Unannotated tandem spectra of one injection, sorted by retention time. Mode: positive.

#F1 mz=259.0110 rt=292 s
130.9751/100
148.9879/75
166.9996/19
166.9564/13
98.9452/12
112.9625/9
184.9682/7
186.9651/5
154.0488/4
191.0633/4

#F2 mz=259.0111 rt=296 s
130.9757/100
148.9875/71
167.0009/31
184.9687/17
98.9469/8
223.0302/7
118.9732/6
86.9432/6
166.9551/5
112.9611/5
134.9724/4
229.0439/4

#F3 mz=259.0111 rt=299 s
130.9756/100
148.9883/68
166.9996/31
112.9631/16
166.9565/13
98.9446/11
184.9659/8
118.9732/6

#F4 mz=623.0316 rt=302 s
540.0045/100
623.0323/89
477.9850/39
558.0146/31
393.9637/21
455.9815/20
475.9895/20
413.9710/15
415.9663/12
331.9425/12
351.9506/9
541.0067/8
289.9301/7
457.9781/6
353.9470/6
395.9604/5
478.9836/4
269.9231/4
373.9574/4
311.9371/4

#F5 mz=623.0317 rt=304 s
540.0036/100
623.0317/94
477.9854/37
558.0148/31
475.9898/24
393.9633/23
455.9819/19
415.9662/14
413.9705/13
331.9433/13
541.0065/9
351.9500/8
289.9297/6
457.9771/6
269.9221/5
287.9339/5
329.9482/5
353.9450/4
373.9550/4
395.9610/4
478.9864/4
125.9648/4
290.9132/4

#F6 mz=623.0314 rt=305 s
540.0042/100
623.0314/94
477.9846/36
558.0150/32
393.9630/22
475.9895/22
455.9826/19
413.9700/14
415.9670/14
331.9433/12
541.0062/10
351.9515/9
289.9314/7
457.9796/7
353.9459/5
269.9222/5
290.9138/5
287.9337/5
329.9471/4
478.9830/4
291.9260/4
395.9605/4

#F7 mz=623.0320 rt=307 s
540.0038/100
623.0319/95
477.9853/41
558.0146/30
393.9632/24
475.9889/24
455.9824/20
415.9665/16
413.9699/14
331.9431/12
541.0074/10
351.9513/10
289.9308/7
457.9787/5
373.9564/5
353.9474/4
329.9482/4
290.9155/4
291.9263/4
333.9413/4
269.9238/4

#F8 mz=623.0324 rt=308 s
540.0043/100
623.0320/90
477.9854/39
558.0153/33
393.9642/26
475.9896/24
455.9833/21
415.9662/16
413.9709/15
331.9428/13
541.0048/12
351.9500/10
289.9304/8
457.9777/6
353.9466/6
333.9398/6
395.9611/5
290.9162/5
291.9270/5
125.9647/4
269.9243/4
373.9566/4
287.9352/4

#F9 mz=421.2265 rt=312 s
421.2260/100
321.1321/90
130.9758/59
148.9894/41
146.9582/41
221.0369/39
419.1726/27
167.0018/14
393.9577/12
112.9626/10
228.9659/9
322.1399/8
131.9784/8
141.0650/8
98.9476/7
115.0096/7
373.9589/7
419.2302/6
329.9454/6

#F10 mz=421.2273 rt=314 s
421.2256/100
321.1335/81
148.9885/57
146.9574/55
130.9759/50
167.0018/20
221.0391/18
419.1823/18
322.1396/14
112.9626/14
289.9296/12
411.9810/11
98.9459/10
393.9610/8

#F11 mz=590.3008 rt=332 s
311.2834/100
312.2862/29
547.2844/16
510.3445/9
244.0683/6
548.3086/5
545.2645/4
164.1057/4
200.0437/4

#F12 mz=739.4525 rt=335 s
739.4504/100
198.9548/88
644.0094/60
645.0123/16
216.9664/14
115.0106/11
194.9832/10
497.2234/9
475.2402/7
498.2349/7
423.1755/7
299.2456/6
550.5214/5
565.5141/5

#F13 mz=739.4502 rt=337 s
739.4536/100
198.9551/78
644.0088/59
194.9834/22
645.0106/18
287.1824/12
216.9649/10
115.0086/9
572.4958/8
497.2171/7
475.2377/7
299.2476/6
423.1830/6
565.5167/5

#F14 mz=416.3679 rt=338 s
311.2838/100
132.0759/82
416.3695/22
312.2858/18
88.0433/8
133.0808/7
150.0885/7
114.0646/6
190.9441/5
246.9711/5
313.2933/4
228.9619/3
172.9298/3
95.0573/2
136.9041/2
303.0007/2

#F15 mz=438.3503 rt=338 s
438.3493/100
132.0766/45
395.1626/4

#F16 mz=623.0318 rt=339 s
540.0040/100
623.0316/96
477.9848/41
558.0153/33
393.9635/24
455.9840/22
475.9907/22
413.9709/17
415.9669/15
331.9425/12
541.0060/11
351.9509/9
289.9304/8
457.9773/7
353.9476/5
269.9232/5
373.9565/5
333.9388/5
395.9586/4
478.9824/4
291.9290/4

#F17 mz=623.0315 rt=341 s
540.0040/100
623.0316/90
477.9848/43
558.0164/33
393.9627/26
475.9898/25
455.9831/23
413.9707/16
415.9667/15
331.9444/12
351.9516/11
541.0058/10
619.4402/8
289.9321/7
457.9778/7
478.9843/6
620.4445/5
290.9162/5
353.9460/5
395.9588/5
269.9221/4
373.9554/4
349.9562/4
291.9256/4

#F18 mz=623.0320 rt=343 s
540.0044/100
623.0316/86
477.9852/41
558.0151/34
393.9627/24
475.9895/22
455.9836/21
415.9659/16
413.9704/14
331.9445/13
541.0067/12
351.9526/9
289.9310/7
457.9773/7
353.9478/6
329.9482/5
620.4420/5
287.9364/5
290.9160/5
478.9811/5
395.9583/5
269.9235/4
619.4391/4
125.9649/4
373.9572/4

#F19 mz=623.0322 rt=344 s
540.0044/100
623.0317/92
477.9863/44
558.0162/33
475.9891/25
393.9632/24
455.9833/19
413.9711/16
415.9651/14
331.9435/13
351.9516/11
541.0074/10
289.9303/8
620.4416/7
457.9781/7
269.9232/6
353.9471/6
373.9568/5
290.9152/5
619.4385/4
333.9409/4

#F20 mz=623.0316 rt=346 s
540.0038/100
623.0316/95
477.9851/44
558.0151/36
393.9636/26
475.9890/24
455.9822/20
415.9647/16
413.9713/15
331.9437/14
541.0067/9
351.9513/9
289.9307/8
457.9789/6
353.9462/6
269.9226/5
125.9647/5
333.9402/5
287.9343/5
329.9462/4
478.9832/4
291.9275/4

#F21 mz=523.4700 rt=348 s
523.4686/100
95.0544/46
109.0718/39
85.0685/19
81.0355/17
137.1064/14
123.0902/14
207.1921/13
226.2100/11
97.0698/11
111.0895/10
83.0537/9
225.2059/9
96.0590/5
71.0525/5

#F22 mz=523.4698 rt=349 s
523.4684/100
95.0546/47
123.0894/36
109.0723/32
137.1069/14
71.0517/14
81.0360/13
97.0718/11
111.0886/10
207.1907/10
151.1255/8
520.2641/7
85.0701/7
83.0518/7
125.1040/6
225.2031/6
152.1292/5
521.2408/5

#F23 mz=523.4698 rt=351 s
523.4680/100
95.0554/38
109.0729/35
85.0687/23
81.0371/17
123.0886/13
207.1937/13
137.1078/12
83.0521/12
151.1248/11
111.0894/8
71.0505/7
225.2052/6
110.0783/5
138.1100/5

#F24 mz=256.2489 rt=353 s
256.2479/100
102.0612/16
88.0444/13
186.1644/5
130.0975/5
158.1301/5
130.9726/3
172.1488/3
229.0397/3
116.0792/2

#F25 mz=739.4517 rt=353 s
739.4531/100
599.5052/92
198.9547/77
600.5009/29
644.0117/22
194.9818/19
263.2220/12
475.2409/11
216.9677/9
601.5099/9
572.4990/7
497.2219/7
287.1859/7
306.2683/6
95.0552/5
423.1797/5
115.0084/5
123.0888/4
299.2461/4
81.0380/4
161.1122/4
137.1055/4
109.0720/4
176.9737/4
565.5197/3
337.2595/3
665.4053/3
551.4951/3

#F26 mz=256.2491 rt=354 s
256.2481/100
102.0613/13
88.0429/12
116.0783/5
130.0959/3
144.1138/2
74.0257/2
186.1645/2
172.1474/2
212.2223/1
200.1813/1

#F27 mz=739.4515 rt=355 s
599.5027/100
739.4508/90
198.9548/68
600.5056/26
194.9838/25
644.0109/14
306.2648/12
263.2237/11
572.4984/9
601.5043/9
109.0707/7
497.2238/7
337.2675/7
287.1872/6
475.2376/6
95.0559/5
216.9703/5
549.4857/4
133.0775/4
199.9608/4
137.1087/4
107.0546/4
551.5038/3
153.1024/3
176.9688/3
571.4614/3
161.1116/3
423.1873/3

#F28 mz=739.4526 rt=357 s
599.5026/100
739.4514/91
198.9551/70
600.5051/49
194.9828/25
644.0108/16
337.2633/10
216.9664/9
475.2379/8
109.0727/7
423.1799/7
645.0148/7
81.0358/6
572.4985/6
306.2692/6
263.2280/6
123.0897/6
601.5133/6
565.5228/5
549.4881/5
307.2697/4
299.2470/4
199.9582/4
497.2243/4
163.1257/4
105.0385/3
93.0394/3
133.0745/3

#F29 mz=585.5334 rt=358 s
304.2498/100
305.2510/24
558.0157/12
583.2716/10
437.1850/5
281.0113/3

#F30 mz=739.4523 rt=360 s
739.4507/100
599.5015/96
198.9552/82
600.5075/33
194.9827/25
601.5067/12
475.2418/10
497.2253/9
644.0111/8
263.2232/8
216.9690/7
337.2659/7
176.9702/6
306.2671/6
299.2453/6
423.1834/5
572.5024/5
123.0907/4
107.0566/4
476.2416/4
565.5137/4
666.4186/4
149.1081/4
665.4125/3
161.1123/3
199.9573/3
81.0394/3
736.4886/2

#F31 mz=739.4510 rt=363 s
739.4515/100
599.5032/94
198.9545/80
600.5040/41
194.9829/24
475.2356/12
644.0109/11
216.9666/9
497.2235/9
263.2215/9
601.5079/8
572.5018/8
549.4916/7
95.0544/7
337.2643/7
287.1825/6
565.5257/5
137.1092/5
306.2673/4
299.2478/4
123.0879/3
199.9580/3
115.0087/3
423.1832/3
163.1250/3
551.5048/2
81.0363/2
566.5193/2

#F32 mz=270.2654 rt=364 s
270.2659/100
102.0627/12
130.0991/3
88.0438/3

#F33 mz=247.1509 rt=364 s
124.0599/100
148.0629/23
120.0523/17
165.0921/13
107.0309/11
154.0474/10
125.0613/8
98.0285/7
189.0917/5
121.0533/4

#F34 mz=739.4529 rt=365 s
739.4525/100
599.5026/84
198.9555/67
600.5082/32
194.9828/19
475.2430/7
287.1826/6
601.5089/6
644.0154/6
497.2239/6
216.9663/6
263.2245/6
572.5005/6
565.5231/5
549.4920/5
137.1069/5
81.0367/4
306.2678/4
95.0544/4
199.9592/4
423.1898/4
337.2687/4
476.2498/3
135.0924/3
107.0572/3
550.5005/3
109.0712/3
319.2521/3

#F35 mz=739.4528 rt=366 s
739.4501/100
599.4995/79
198.9548/73
600.5058/34
194.9832/22
216.9672/17
475.2375/12
263.2233/10
601.5068/9
299.2463/8
497.2231/8
572.5005/6
549.4796/6
644.0099/6
337.2634/6
476.2448/6
306.2687/5
287.1840/5
565.5148/4
423.1816/4
163.1258/3
199.9543/3
161.1077/3
737.3897/3
264.2290/3
566.5129/3
107.0558/2
109.0721/2

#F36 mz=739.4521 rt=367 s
739.4510/100
599.5018/70
198.9546/67
600.5079/33
194.9834/20
216.9678/11
644.0092/9
475.2386/9
263.2250/8
601.5063/7
337.2623/6
572.5010/6
497.2188/6
287.1871/5
306.2675/5
137.1089/4
109.0697/4
551.5050/4
123.0894/3
423.1725/3
721.4380/3
93.0369/3
645.0014/3
245.2102/3
95.0539/3
665.4166/3
264.2267/3
135.0911/3

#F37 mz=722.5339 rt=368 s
550.5160/100
194.9832/94
551.5130/65
326.2950/46
549.4878/29
719.4732/27
196.9892/25
299.2447/24
195.9880/24
525.4763/16
552.5140/16
327.2969/11
523.4672/8
95.0547/7
720.4767/6
524.4694/6
97.0713/6
137.1097/5
547.4621/4
300.2522/4
313.2737/4
308.2859/4
546.4542/4
123.0890/4
553.5069/4
538.4865/3
344.3098/3

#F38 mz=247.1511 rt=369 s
124.0593/100
154.0480/17
148.0622/16
98.0291/9
107.0307/8
125.0661/8
120.0515/8
165.0923/8
153.0433/5
172.0883/5
149.0588/5

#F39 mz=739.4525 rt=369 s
739.4515/100
198.9552/68
599.5027/63
600.5074/25
194.9834/18
572.5006/13
263.2223/9
475.2386/7
216.9685/7
497.2210/7
644.0101/6
337.2646/6
565.5106/5
549.4864/4
287.1817/4
601.5129/4
306.2677/4
423.1891/4
176.9724/3
123.0878/3
299.2443/3
498.2236/3
199.9588/3
264.2249/3
81.0372/3
736.5035/3
602.5167/3
476.2353/2

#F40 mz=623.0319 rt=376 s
540.0032/100
623.0323/96
477.9851/40
558.0148/33
393.9629/23
475.9895/19
455.9815/18
413.9717/15
415.9672/13
541.0045/11
331.9448/11
289.9307/8
351.9515/8
457.9768/6
395.9593/5
353.9482/4

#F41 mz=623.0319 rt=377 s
623.0317/100
540.0043/95
477.9856/35
558.0156/31
393.9640/23
475.9902/21
455.9828/17
413.9711/14
415.9662/13
541.0081/10
289.9311/8
331.9425/7
351.9506/7
457.9774/7
353.9471/5
269.9242/5
290.9158/5
395.9586/4
125.9648/4
478.9831/4

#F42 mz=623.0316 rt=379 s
540.0035/100
623.0313/95
477.9853/43
558.0140/31
475.9896/25
455.9831/23
393.9629/23
413.9708/18
415.9653/15
331.9445/14
541.0050/11
351.9507/8
457.9789/8
289.9293/8
373.9571/6
353.9456/6
125.9647/5
291.9259/5
395.9581/5
287.9349/5
269.9247/5
329.9484/5
290.9159/4
333.9397/4
309.9390/4

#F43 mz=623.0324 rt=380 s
540.0042/100
623.0315/99
477.9858/41
558.0146/36
393.9628/27
475.9908/24
455.9816/20
413.9707/17
415.9660/16
331.9439/15
541.0067/11
351.9505/10
289.9311/8
457.9796/7
353.9456/6
287.9347/5
269.9228/5
373.9579/5
290.9153/5
291.9261/5

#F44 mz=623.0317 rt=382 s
623.0320/100
540.0042/88
477.9853/35
558.0155/31
475.9892/20
393.9638/18
455.9831/18
331.9432/12
413.9709/12
415.9659/12
541.0055/9
351.9516/7
457.9787/6
289.9291/5
353.9459/4

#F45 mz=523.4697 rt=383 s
523.4676/100
95.0550/42
109.0717/24
123.0888/22
151.1252/17
81.0376/16
97.0705/11
137.1066/8
225.2038/8
111.0882/7
207.1954/7
69.0344/7
125.1053/6
85.0687/5
71.0500/4
299.2427/3
121.0756/3
382.2970/3
124.0933/3
82.0382/3
283.2456/3
208.1937/3

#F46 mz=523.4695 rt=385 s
523.4694/100
95.0548/36
109.0721/23
81.0377/18
123.0894/17
137.1068/14
85.0700/12
83.0535/12
151.1236/11
225.2045/7
111.0897/7
97.0684/5
207.1944/4
67.0190/4
71.0527/4
124.0976/4
110.0744/4
125.1065/3
113.1032/3
152.1311/3

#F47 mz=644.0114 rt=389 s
283.2499/100
311.2831/33
255.2166/32
284.2550/22
312.2860/12
641.5867/10
644.0160/10
640.5873/9

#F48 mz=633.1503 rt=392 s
633.1501/100
355.0616/4
357.0566/3
286.9911/2
301.0498/2
225.0460/2
299.0503/2
224.0484/2
284.9973/2
373.0908/2

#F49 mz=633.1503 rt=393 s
633.1506/100
357.0554/4
223.0461/3
286.9933/3
356.0620/3
358.0581/3
355.0565/2
300.0515/2
301.0509/2
284.9983/2
225.0392/2
224.0472/2
286.0038/1
299.0480/1
360.0197/1
373.0899/1
73.0131/1
268.9869/1
359.0191/1
361.0101/1
227.0255/1
359.0597/1
377.0681/1
226.0318/1

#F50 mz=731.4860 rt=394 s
194.9834/100
537.4854/15
731.4806/15
538.4878/8
195.9861/6
558.4819/3
559.4722/3
176.9695/2
539.4836/2

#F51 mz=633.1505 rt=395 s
633.1505/100
357.0612/9
356.0616/6
223.0453/5
299.0501/4
301.0479/3
355.0598/3
225.0388/3
300.0490/3
358.0668/3
284.9949/2
286.9947/2
224.0481/2
285.9954/2
360.0186/2
359.0210/2
431.0785/2
283.0307/1
361.0208/1
359.0537/1
281.0334/1
631.5269/1
302.0441/1
631.4794/1
371.0943/1

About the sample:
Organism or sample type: Bacillus sp.
MS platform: impact HD
Study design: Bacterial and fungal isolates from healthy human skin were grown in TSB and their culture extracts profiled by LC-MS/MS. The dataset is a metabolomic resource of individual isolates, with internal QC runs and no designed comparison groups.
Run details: setting: human skin isolate; medium: TSB; extract: SPE HLB, 100% MeOH elution; material: culture extract of skin isolate
Data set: Human Skin Microbiome Isolates
Keywords: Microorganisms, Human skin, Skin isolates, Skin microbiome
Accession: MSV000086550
